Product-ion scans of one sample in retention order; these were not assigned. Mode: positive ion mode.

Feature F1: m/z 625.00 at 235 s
84.9599 4
91.0544 4
106.0656 7
107.0736 12
108.0807 17
134.0603 16
149.0237 4
149.0843 18
150.0913 35
162.1279 7
174.0917 5
192.1023 100
193.1058 14
201.0473 4
220.1703 4
259.1519 5
279.0952 4
395.2155 7
507.3156 36
508.3185 10
521.2570 12
619.4147 6

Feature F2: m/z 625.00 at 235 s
84.9600 4
91.0547 4
106.0660 8
107.0742 13
108.0810 18
134.0601 17
146.0966 4
149.0844 18
150.0915 35
162.1277 10
174.0925 5
192.1023 100
193.1055 13
201.0471 4
220.1700 5
259.1512 5
279.0938 4
395.2159 9
507.3152 35
508.3176 9
521.2571 12
619.4155 6

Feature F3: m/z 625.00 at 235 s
84.9601 4
91.0543 4
106.0658 7
107.0741 13
108.0810 18
134.0606 16
146.0963 4
147.1044 5
149.0843 18
150.0915 35
162.1281 17
174.0919 5
192.1023 100
193.1056 13
220.1697 6
259.1521 6
279.0946 5
395.2155 14
507.3157 35
508.3180 8
521.2574 13
619.4158 8

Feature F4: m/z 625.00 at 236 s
84.9603 6
91.0545 7
106.0657 8
107.0742 15
108.0812 20
114.0917 6
134.0602 16
146.0968 7
147.1050 8
149.0842 18
150.0917 36
162.1279 28
192.1024 100
193.1055 13
220.1703 8
259.1526 8
279.0944 6
395.2158 28
507.3156 41
508.3185 10
521.2576 19
619.4151 16

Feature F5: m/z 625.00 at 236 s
91.0545 11
107.0740 18
108.0815 24
114.0918 10
134.0604 16
146.0965 12
147.1046 14
149.0845 18
150.0916 36
162.1280 51
192.1023 100
193.1050 12
220.1698 13
259.1523 12
347.1688 11
395.2153 45
505.2998 10
507.3155 57
508.3188 13
521.2574 33
619.4158 31
620.4185 10

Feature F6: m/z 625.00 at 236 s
84.9603 17
91.0546 20
107.0747 23
108.0811 32
146.0969 23
147.1049 28
149.0855 21
150.0914 37
162.1280 100
192.1026 95
220.1696 25
259.1522 23
279.0956 17
347.1673 26
395.2152 72
447.1826 16
505.3001 17
507.3158 96
508.3173 23
521.2570 64
619.4144 57
620.4179 18

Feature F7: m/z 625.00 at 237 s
84.9602 15
91.0549 17
107.0755 17
108.0813 22
146.0971 23
147.1054 28
149.0243 14
150.0920 19
162.1281 100
192.1026 43
201.0474 15
220.1701 26
259.1517 19
333.1889 17
347.1685 25
395.2159 53
507.3157 91
508.3178 21
521.2581 70
522.2626 16
619.4155 45
620.4181 15

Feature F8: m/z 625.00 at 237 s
91.0545 14
107.0753 15
108.0808 18
109.1013 14
114.0919 13
146.0971 21
147.1043 27
162.1281 100
170.1178 19
192.1023 19
220.1698 24
259.1520 15
279.0949 15
333.1883 23
347.1673 25
391.1938 16
395.2141 33
507.3155 93
508.3183 22
521.2568 75
522.2612 17
619.4154 36

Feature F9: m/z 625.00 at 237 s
91.0545 13
107.0738 11
108.0806 11
109.1013 13
146.0970 24
147.1049 32
162.1279 97
163.1311 12
170.1180 19
220.1701 22
270.2066 13
279.0941 12
333.1885 29
347.1674 21
391.1932 14
395.2150 22
405.1727 11
507.3152 100
508.3180 24
521.2570 67
522.2620 15
619.4150 28

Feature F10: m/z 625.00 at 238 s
84.9599 9
91.0547 10
109.1013 9
114.0916 10
146.0969 20
147.1045 28
162.1281 89
163.1308 10
170.1181 13
201.0478 10
220.1699 17
279.0943 10
333.1886 32
347.1683 20
391.1934 12
395.2156 17
405.1743 10
507.3157 100
508.3184 25
521.2572 47
522.2614 10
619.4160 25

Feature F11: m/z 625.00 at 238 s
84.9601 8
91.0547 8
112.1124 7
114.0914 9
146.0968 14
147.1042 21
162.1281 66
163.1302 7
201.0464 7
220.1698 13
279.0953 9
333.1891 34
347.1677 21
391.1936 12
395.2150 17
405.1744 12
407.2252 8
507.3151 100
508.3178 26
521.2568 25
619.4151 22
620.4183 8

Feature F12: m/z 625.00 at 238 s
84.9600 8
91.0549 8
112.1121 6
114.0914 8
146.0965 10
147.1039 13
162.1280 41
201.0472 7
220.1701 9
279.0948 7
333.1888 33
347.1679 23
391.1937 12
395.2157 18
405.1740 10
407.2245 7
480.2422 7
507.3158 100
508.3183 25
521.2579 12
619.4155 21
620.4192 7

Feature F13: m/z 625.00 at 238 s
84.9603 7
91.0546 8
112.1126 6
114.0917 9
146.0970 7
147.1045 9
162.1280 24
201.0468 6
259.1516 6
279.0952 8
333.1886 33
347.1680 27
391.1934 13
395.2156 23
405.1734 10
407.2243 5
408.2442 5
480.2425 6
507.3151 100
508.3180 25
521.2573 5
619.4154 19

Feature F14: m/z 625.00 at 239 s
84.9600 8
91.0543 8
112.1125 6
114.0915 8
162.1277 13
201.0472 6
259.1510 7
279.0942 8
292.2277 5
333.1880 39
334.1927 6
347.1677 34
391.1936 20
395.2151 25
405.1736 13
407.2249 6
481.2605 13
495.2404 7
507.3148 100
508.3177 25
619.4145 19
620.4181 6

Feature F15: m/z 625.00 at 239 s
84.9599 9
91.0544 9
112.1127 6
114.0915 7
162.1279 8
259.1507 9
279.0950 9
333.1886 59
334.1933 9
347.1677 41
348.1713 7
391.1940 30
395.2156 26
405.1743 13
407.2241 9
481.2615 42
482.2651 8
495.2408 13
507.3154 100
508.3179 25
619.4144 21
620.4193 7

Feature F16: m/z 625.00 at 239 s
84.9599 11
91.0546 10
112.1124 8
114.0921 7
201.0472 9
259.1513 10
279.0948 9
289.1624 7
333.1886 90
334.1922 13
347.1678 43
391.1940 36
395.2153 28
405.1733 12
407.2258 10
481.2616 100
482.2651 20
495.2410 21
507.3151 100
508.3180 26
619.4147 22
620.4188 7

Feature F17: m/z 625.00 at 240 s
84.9598 5
91.0546 5
133.0868 5
259.1517 5
279.0951 5
289.1626 4
333.1885 57
334.1924 9
347.1677 19
391.1941 19
395.2153 14
405.1738 6
407.2258 5
481.2617 100
482.2654 21
483.2668 4
495.2406 14
497.2358 5
507.3152 60
508.3186 15
619.4149 15
620.4187 5

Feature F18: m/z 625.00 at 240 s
84.9601 4
91.0543 4
133.0874 5
279.0947 3
333.1883 33
334.1922 5
347.1675 11
391.1941 11
395.2144 6
405.1728 4
407.2240 3
481.2618 100
482.2656 21
483.2681 4
495.2407 10
497.2358 5
507.3152 51
508.3184 14
619.4153 12
620.4169 4

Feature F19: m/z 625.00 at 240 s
133.0870 5
333.1884 18
347.1682 7
377.2130 3
391.1935 7
481.2617 100
481.4838 3
482.2655 20
483.2675 4
495.2404 7
497.2356 5
507.3150 48
508.3181 12
619.4150 10
620.4177 3

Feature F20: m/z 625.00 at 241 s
133.0868 5
333.1884 9
347.1682 7
363.1996 3
377.2135 4
391.1937 5
481.2622 100
481.4843 4
482.2656 21
483.2672 4
495.2419 6
497.2356 5
507.3155 42
508.3185 10
619.4157 10
620.4188 3

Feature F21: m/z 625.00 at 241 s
133.0869 5
333.1887 5
347.1679 6
377.2130 4
391.1936 5
481.2618 100
481.4839 4
482.2656 20
483.2673 4
495.2415 6
497.2355 5
507.3152 33
508.3182 8
619.4151 9

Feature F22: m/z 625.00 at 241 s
133.0867 4
333.1884 5
336.2250 3
347.1676 6
377.2134 4
391.1933 6
481.2617 100
481.4838 4
482.2654 20
483.2672 4
495.2414 6
497.2357 5
507.3148 26
508.3177 7
619.4152 10

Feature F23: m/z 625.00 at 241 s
133.0868 5
333.1882 4
336.2257 5
347.1674 6
377.2135 5
391.1934 7
481.2617 100
481.4837 4
482.2656 21
483.2674 4
495.2404 5
497.2353 5
507.3148 24
508.3181 6
619.4149 10
620.4181 4

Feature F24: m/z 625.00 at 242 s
133.0866 5
333.1886 5
336.2261 6
347.1681 5
377.2143 5
391.1940 9
481.2623 100
481.4843 4
482.2657 21
483.2667 4
495.2416 5
497.2362 5
507.3152 22
508.3182 5
619.4155 10
620.4188 3

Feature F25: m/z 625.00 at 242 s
133.0866 6
333.1886 7
336.2253 6
347.1686 5
377.2147 6
391.1936 9
459.2807 3
481.2623 100
482.2661 19
495.2415 5
497.2357 6
507.3153 20
508.3179 5
619.4147 10
620.4179 3

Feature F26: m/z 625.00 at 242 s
89.0601 3
133.0866 6
333.1887 4
336.2258 4
377.2143 6
391.1938 5
459.2800 4
481.2617 100
482.2645 18
483.2686 5
495.2416 4
497.2356 6
507.3153 12
619.4153 7

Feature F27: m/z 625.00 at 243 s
336.2256 4
481.2620 100
482.2657 17
495.2414 5
497.2360 3
507.3150 10
619.4144 3

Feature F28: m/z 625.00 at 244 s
133.0874 5
336.2255 11
377.2141 4
481.2622 100
481.4843 3
482.2657 20
483.2678 4
495.2416 10
497.2357 5
507.3153 35
508.3184 8
619.4151 9

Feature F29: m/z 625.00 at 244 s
84.9599 6
91.0544 5
112.1125 4
114.0920 7
133.0875 6
199.0308 7
201.0474 5
248.1651 8
279.0936 5
335.1949 6
336.2256 30
337.2275 5
481.2619 100
482.2655 20
495.2423 12
497.2370 6
507.3149 71
508.3181 18
565.2858 4
606.3840 5
619.4145 21
620.4172 6

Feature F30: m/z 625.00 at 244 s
84.9599 11
91.0543 10
112.1123 9
114.0918 15
199.0312 18
201.0476 9
248.1647 19
279.0938 10
335.1937 12
336.2259 79
337.2274 15
467.1542 10
481.2621 68
482.2660 13
494.2831 10
495.2426 10
507.3147 100
508.3174 23
565.2829 12
606.3824 11
619.4136 37
620.4171 11

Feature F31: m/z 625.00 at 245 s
84.9598 10
91.0542 9
112.1120 7
114.0918 16
115.0543 5
199.0308 19
201.0469 8
248.1650 20
279.0949 10
335.1949 8
336.2260 100
337.2287 19
405.1739 6
467.1530 11
481.2622 20
494.2831 9
507.3151 46
508.3171 12
565.2835 16
606.3829 8
619.4135 26
620.4182 8

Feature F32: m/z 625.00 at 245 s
84.9605 8
91.0548 6
112.1120 5
114.0921 14
199.0309 15
201.0468 6
248.1648 17
279.0952 7
335.1942 4
336.2259 100
337.2285 18
391.1931 6
405.1731 5
467.1526 8
481.2626 6
494.2832 6
507.3149 17
508.3177 4
565.2828 16
606.3823 5
619.4147 19
620.4174 6

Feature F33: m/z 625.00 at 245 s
84.9601 8
91.0543 8
112.1121 6
114.0918 13
115.0548 5
199.0311 14
201.0472 6
248.1649 23
279.0937 8
311.1828 5
336.2260 100
337.2282 18
391.1948 7
405.1741 6
467.1526 7
494.2829 5
507.3153 8
565.2832 23
566.2856 5
606.3843 5
619.4136 16
620.4166 4

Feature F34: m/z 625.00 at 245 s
84.9601 11
91.0545 9
105.0702 7
112.1121 9
114.0914 14
160.1121 7
199.0312 16
200.0714 8
201.0477 10
248.1646 39
268.1911 7
279.0931 11
336.2256 100
337.2286 17
391.1931 10
405.1720 9
467.1525 7
494.2823 6
565.2830 36
566.2864 9
606.3831 8
619.4127 18

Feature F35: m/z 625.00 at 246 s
84.9604 19
91.0547 18
112.1125 15
114.0915 15
115.0540 12
160.1122 13
199.0313 18
200.0714 17
201.0477 13
248.1649 60
268.1908 13
279.0943 18
287.0571 12
311.1825 11
336.2259 100
337.2285 16
391.1939 20
405.1733 16
565.2834 69
566.2867 15
606.3832 15
619.4147 29

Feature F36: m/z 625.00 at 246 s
84.9601 24
91.0550 25
105.0705 15
112.1122 20
114.0917 16
160.1119 16
199.0320 16
200.0709 23
201.0479 23
248.1651 70
268.1913 24
279.0948 26
287.0552 18
311.1830 16
336.2256 58
391.1945 32
405.1747 23
565.2830 100
566.2870 27
606.3841 27
619.4139 48
620.4169 15

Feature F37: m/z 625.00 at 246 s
84.9599 24
91.0545 22
112.1119 18
115.0541 14
200.0713 16
201.0473 17
248.1653 38
268.1915 23
279.0953 19
285.0391 13
287.0559 17
311.1843 14
336.2257 26
391.1935 38
405.1723 21
494.2845 15
506.2829 14
565.2835 100
566.2864 23
606.3834 29
619.4143 65
620.4175 22

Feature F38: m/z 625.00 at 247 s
84.9599 22
91.0546 20
105.0705 13
112.1125 18
115.0546 14
149.0235 12
201.0474 19
248.1642 21
268.1909 19
279.0963 25
287.0559 14
311.1823 12
391.1936 53
405.1734 21
475.3254 14
494.2825 19
506.2839 16
565.2835 100
566.2866 26
606.3837 24
619.4154 86
620.4176 28

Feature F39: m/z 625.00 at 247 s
84.9601 20
91.0545 18
105.0702 11
112.1127 17
115.0545 11
149.0237 12
201.0473 14
248.1648 10
268.1909 10
279.0946 16
391.1943 47
392.1981 9
405.1736 14
467.1526 10
475.3242 13
494.2849 18
506.2845 15
565.2834 100
566.2863 24
606.3838 20
619.4153 67
620.4171 23

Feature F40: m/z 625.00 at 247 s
84.9599 14
91.0546 12
105.0707 9
112.1128 12
115.0541 8
149.0246 10
174.1492 8
186.1163 9
201.0473 11
279.0951 13
391.1945 35
405.1723 8
449.2010 7
461.2742 9
475.3253 12
494.2837 11
506.2845 12
565.2836 100
566.2864 25
606.3844 16
619.4150 38
620.4170 13

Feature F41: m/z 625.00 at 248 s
84.9598 11
91.0548 11
105.0705 7
112.1125 11
120.0819 7
128.0633 7
149.0239 8
201.0473 10
279.0952 12
391.1942 21
405.1750 6
449.1999 6
450.2111 6
461.2733 9
475.3252 10
494.2832 7
506.2836 10
565.2828 100
566.2874 25
606.3820 13
619.4129 19
620.4141 7

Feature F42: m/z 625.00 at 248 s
84.9599 12
91.0544 10
105.0705 8
112.1122 10
115.0547 8
119.0854 6
149.0238 8
174.1486 7
201.0471 9
279.0936 10
391.1948 16
449.1991 7
450.2109 6
461.2732 13
475.3244 13
506.2842 9
553.2615 7
565.2832 100
566.2859 24
567.2855 6
606.3832 15
619.4140 10

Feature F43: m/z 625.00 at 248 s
84.9598 16
91.0548 14
105.0698 9
112.1123 13
115.0540 9
119.0854 8
149.0234 11
174.1486 9
201.0465 13
279.0957 15
293.1389 8
303.1782 9
391.1943 17
449.2007 11
450.2115 9
461.2730 24
475.3250 22
506.2841 8
553.2629 9
565.2827 100
566.2862 26
606.3838 26

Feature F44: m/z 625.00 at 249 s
84.9601 27
91.0543 26
105.0703 19
112.1124 22
115.0544 15
119.0860 15
149.0244 20
174.1497 16
201.0468 25
279.0945 27
303.1775 19
391.1933 27
449.1996 20
450.2100 16
461.2735 43
475.3257 52
524.2723 15
565.2828 100
566.2870 24
606.3841 47
607.3875 14
618.3828 14

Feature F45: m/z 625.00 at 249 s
84.9601 51
91.0545 45
105.0704 29
112.1123 38
115.0551 31
149.0242 37
174.1479 28
201.0477 40
279.0953 51
292.1918 28
303.1774 41
311.1826 27
391.1950 61
449.1990 38
450.2103 31
451.2511 25
461.2730 65
475.3250 100
524.2696 34
565.2834 93
606.3837 77
618.3844 31

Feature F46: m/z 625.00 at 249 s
84.9604 71
91.0550 59
105.0698 40
112.1125 57
128.0637 37
149.0237 53
174.1494 37
201.0478 54
279.0947 66
303.1782 55
311.1832 38
391.1936 83
435.2216 46
449.1996 54
450.2108 40
451.2525 45
461.2742 58
475.3258 100
524.2697 63
565.2837 48
606.3837 90
618.3841 48

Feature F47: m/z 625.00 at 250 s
84.9600 82
91.0546 72
105.0703 47
112.1118 56
115.0541 49
128.0637 51
149.0240 58
201.0471 65
279.0944 68
292.1903 57
303.1777 70
311.1831 51
391.1940 85
435.2215 68
449.2003 62
451.2499 61
475.3262 82
524.2663 60
525.2860 100
539.2664 50
606.3818 82
618.3833 55

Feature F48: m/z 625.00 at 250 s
84.9602 26
91.0544 24
112.1124 22
115.0548 18
149.0241 23
166.1237 17
201.0470 21
279.0956 25
292.1910 22
303.1779 22
317.0670 17
377.2156 16
391.1938 29
435.2201 26
449.2015 26
451.2515 22
506.2831 16
525.2877 100
526.2914 20
539.2664 24
606.3841 25
618.3833 18

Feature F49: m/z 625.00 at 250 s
84.9599 11
91.0545 10
112.1125 10
149.0235 11
166.1230 8
201.0476 10
279.0947 10
291.0846 7
292.1906 8
303.1772 10
311.1830 7
377.2141 7
391.1935 13
435.2199 13
449.2002 12
451.2488 8
506.2843 8
525.2879 100
526.2910 22
539.2674 17
606.3829 9
618.3840 7

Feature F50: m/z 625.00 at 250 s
84.9601 6
91.0547 5
112.1122 4
115.0550 4
133.0873 6
149.0240 9
201.0475 5
279.0942 6
291.0845 5
303.1785 7
311.1824 4
377.2159 5
391.1945 8
435.2198 7
449.2006 7
451.2493 4
525.2885 100
526.2918 22
527.2937 4
539.2677 11
541.2626 6
606.3831 4

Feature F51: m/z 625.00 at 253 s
133.0865 6
311.1830 3
377.2146 10
391.1939 7
435.2204 4
503.3064 4
525.2892 100
526.2952 20
527.2947 3
539.2668 4
541.2614 8

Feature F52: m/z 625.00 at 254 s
133.0870 5
149.0237 3
311.1834 8
377.2152 20
378.2190 4
391.1944 16
407.2249 4
421.2394 6
435.2210 10
449.2000 4
503.3064 3
525.2885 100
525.5203 3
526.2923 22
527.2946 4
539.2678 11
541.2629 6
620.3990 10
621.4031 3

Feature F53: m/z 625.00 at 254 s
84.9602 6
91.0546 6
133.0867 7
149.0238 8
271.0610 6
311.1834 17
377.2150 40
378.2184 7
391.1943 39
392.1985 7
405.1738 7
407.2245 9
421.2397 19
435.2206 22
449.2009 8
525.2884 100
526.2920 22
539.2676 15
541.2637 6
609.3090 8
620.3993 23
621.4031 7

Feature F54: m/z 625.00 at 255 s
84.9602 14
91.0548 12
149.0237 27
279.0947 13
303.1783 13
311.1833 34
333.1881 12
377.2150 99
378.2188 17
391.1940 100
392.1973 16
405.1754 17
407.2244 14
421.2407 62
435.2201 46
449.2004 18
525.2883 85
526.2924 18
539.2677 16
609.3094 28
620.3993 51
621.4025 16

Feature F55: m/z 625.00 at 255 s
84.9601 9
91.0547 11
112.1125 10
121.0284 9
149.0239 31
201.0469 8
279.0938 9
311.1834 22
333.1884 9
377.2147 100
378.2185 18
391.1941 70
392.1980 12
405.1740 15
421.2410 57
422.2441 11
435.2201 32
449.2005 14
525.2880 21
609.3093 31
620.3989 37
621.4013 12

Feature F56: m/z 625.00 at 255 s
91.0547 8
120.0811 8
121.0289 15
149.0239 45
204.9811 12
207.0664 8
279.0951 8
311.1830 13
335.1960 9
377.2148 100
378.2181 18
391.1941 53
392.1978 9
405.1734 13
421.2404 43
422.2457 8
435.2202 25
449.1999 13
609.3091 34
610.3141 9
620.3998 38
621.4026 13

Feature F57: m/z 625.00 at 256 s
120.0815 16
121.0288 24
149.0236 71
204.9810 23
207.0658 13
220.1334 16
279.0944 9
311.1828 13
335.1942 12
357.0188 10
363.0685 9
377.2147 100
378.2183 19
391.1938 49
405.1740 15
421.2405 27
435.2202 18
449.2001 14
609.3100 42
610.3112 12
620.3993 54
621.4034 19

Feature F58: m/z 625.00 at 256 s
120.0811 30
121.0285 32
149.0239 100
204.9812 32
207.0655 17
220.1336 35
280.1545 17
311.1834 15
335.1944 14
357.0184 16
365.1216 15
377.2145 88
378.2186 16
385.9727 14
391.1942 52
405.1742 16
421.2402 14
429.0499 16
609.3093 50
610.3124 14
620.3995 81
621.4023 25

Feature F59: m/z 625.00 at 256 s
120.0815 34
121.0288 31
133.1011 13
149.0239 100
204.9814 33
207.0661 17
220.1339 40
280.1541 19
311.1831 16
357.0191 18
363.0697 12
365.1222 23
377.2150 58
385.9726 15
391.1942 44
405.1750 14
429.0497 16
508.2988 11
609.3105 48
610.3126 12
620.4003 81
621.4032 27

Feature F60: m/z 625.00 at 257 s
120.0811 31
121.0288 32
133.1004 11
149.0237 100
174.1292 11
204.9812 33
207.0655 17
220.1335 38
280.1544 17
311.1835 20
357.0190 19
365.1217 33
377.2144 54
385.9719 15
391.1939 49
405.1743 11
429.0501 19
488.3209 11
609.3098 53
610.3123 14
620.3996 94
621.4023 30

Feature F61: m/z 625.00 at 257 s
120.0809 19
121.0290 33
149.0237 100
204.9817 33
207.0662 18
220.1338 24
280.1545 13
311.1833 23
357.0185 18
363.0687 11
365.1214 41
377.2149 59
378.2181 10
385.9722 15
391.1942 50
405.1740 10
429.0492 20
508.2988 13
609.3098 64
610.3134 17
620.3998 89
621.4028 29

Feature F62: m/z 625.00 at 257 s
120.0815 10
121.0287 32
149.0236 100
204.9810 31
207.0661 18
220.1337 11
311.1833 22
352.9972 11
357.0193 19
363.0689 12
365.1213 41
377.2147 57
378.2197 10
385.9721 15
391.1939 33
429.0493 22
475.3253 14
508.3000 16
609.3094 68
610.3126 18
620.3993 73
621.4034 25

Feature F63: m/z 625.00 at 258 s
121.0288 34
149.0236 100
150.0273 9
204.9812 32
207.0660 17
248.1651 9
311.1835 20
352.9977 9
357.0184 19
363.0685 18
365.1213 38
377.2147 42
385.9720 16
391.1935 18
413.0723 8
429.0491 22
475.3253 20
508.2992 24
609.3090 57
610.3129 16
620.3994 63
621.4031 21

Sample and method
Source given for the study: cover crops
Material: root exudate
Method: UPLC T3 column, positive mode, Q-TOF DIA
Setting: hydroponic
Project: CoverCrop RootExudates LCMS/MS DIA
